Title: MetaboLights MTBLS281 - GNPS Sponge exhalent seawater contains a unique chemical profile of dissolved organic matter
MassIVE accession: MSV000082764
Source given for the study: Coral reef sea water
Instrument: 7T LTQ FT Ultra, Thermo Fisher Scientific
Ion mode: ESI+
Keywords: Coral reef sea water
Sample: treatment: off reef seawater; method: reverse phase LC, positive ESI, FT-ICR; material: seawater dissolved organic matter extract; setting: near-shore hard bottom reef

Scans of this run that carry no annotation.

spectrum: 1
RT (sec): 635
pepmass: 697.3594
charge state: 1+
Peak m/z	INTENSITY
511.3181	4
579.2988	4
600.1539	4
609.5131	7
626.2480	5
635.3021	6
636.3104	5
653.2083	24
654.5082	5
660.7118	15
661.3205	5
667.2025	7
668.4151	5
678.2036	6
679.1541	100
680.1039	15
681.2871	9
687.8425	10

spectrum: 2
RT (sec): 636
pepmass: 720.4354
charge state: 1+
Peak m/z	INTENSITY
390.0880	4
576.3719	5
631.2839	4
658.0031	6
658.7367	5
659.7189	4
675.1209	91
676.3027	23
677.2449	5
684.2371	24
684.9161	12
701.6207	17
702.2836	100
703.2720	14

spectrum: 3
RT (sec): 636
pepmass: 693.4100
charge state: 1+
Peak m/z	INTENSITY
631.2739	4
647.0105	7
649.3267	13
657.2563	8
675.1950	70
676.2351	100
684.1661	8

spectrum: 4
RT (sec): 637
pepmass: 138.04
Peak m/z	INTENSITY
93.0900	7
96.9409	35
105.9523	7
108.1106	10
109.8711	100
119.8939	90
121.0985	18
123.1213	13

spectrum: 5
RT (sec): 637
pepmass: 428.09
Peak m/z	INTENSITY
222.1349	4
240.1032	32
282.1018	18
300.1891	70
368.2073	8
381.1632	7
382.2232	10
383.2934	13
384.1858	11
391.2586	8
392.1103	10
393.0631	5
409.1904	34
410.0984	100
411.0901	16

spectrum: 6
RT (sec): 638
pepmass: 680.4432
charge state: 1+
Peak m/z	INTENSITY
221.0311	4
309.0062	5
353.0783	8
591.1273	10
617.0474	4
634.7449	4
635.2532	100
636.1544	9
644.1662	7
662.1937	47
663.1362	8
671.3246	5

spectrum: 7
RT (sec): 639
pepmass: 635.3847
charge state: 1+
Peak m/z	INTENSITY
219.1945	12
221.1269	19
265.1785	28
309.0790	27
353.0374	24
397.0809	22
415.1342	11
441.0212	22
503.0970	21
529.0538	18
547.1756	31
573.0627	12
590.2826	12
591.2251	67
599.3383	17
616.2645	13
617.2387	100
618.1476	30

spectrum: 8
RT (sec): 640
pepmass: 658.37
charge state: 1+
Peak m/z	INTENSITY
596.2029	15
613.2972	13
614.1578	21
622.2648	18
623.2167	8
626.4127	9
640.2029	100
641.2158	31

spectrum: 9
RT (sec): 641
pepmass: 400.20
Peak m/z	INTENSITY
266.0641	9
284.2128	4
320.1070	13
338.1801	49
354.1794	5
356.1139	17
364.1735	26
382.1906	100
383.0744	6

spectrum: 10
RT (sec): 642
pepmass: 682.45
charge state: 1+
Peak m/z	INTENSITY
635.1764	9
636.2093	100
637.2883	18
664.1641	27
665.2021	7

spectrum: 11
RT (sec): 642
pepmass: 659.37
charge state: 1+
Peak m/z	INTENSITY
514.9833	7
526.4506	5
577.2274	10
579.2821	8
597.2010	15
604.7983	5
613.2063	6
615.2518	21
616.2653	11
622.7383	9
623.2502	15
624.4221	7
627.0547	5
628.4536	5
629.1555	4
641.2418	100
642.1716	36
649.7427	12

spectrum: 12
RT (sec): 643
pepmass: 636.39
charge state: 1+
Peak m/z	INTENSITY
221.1232	10
265.1018	12
279.0432	13
309.0936	12
323.0172	11
353.0172	11
367.0829	8
397.1492	8
546.9892	12
548.3660	12
573.0082	29
591.2355	27
592.1546	32
601.0943	9
604.0818	10
617.5143	18
618.3024	91
619.1171	100
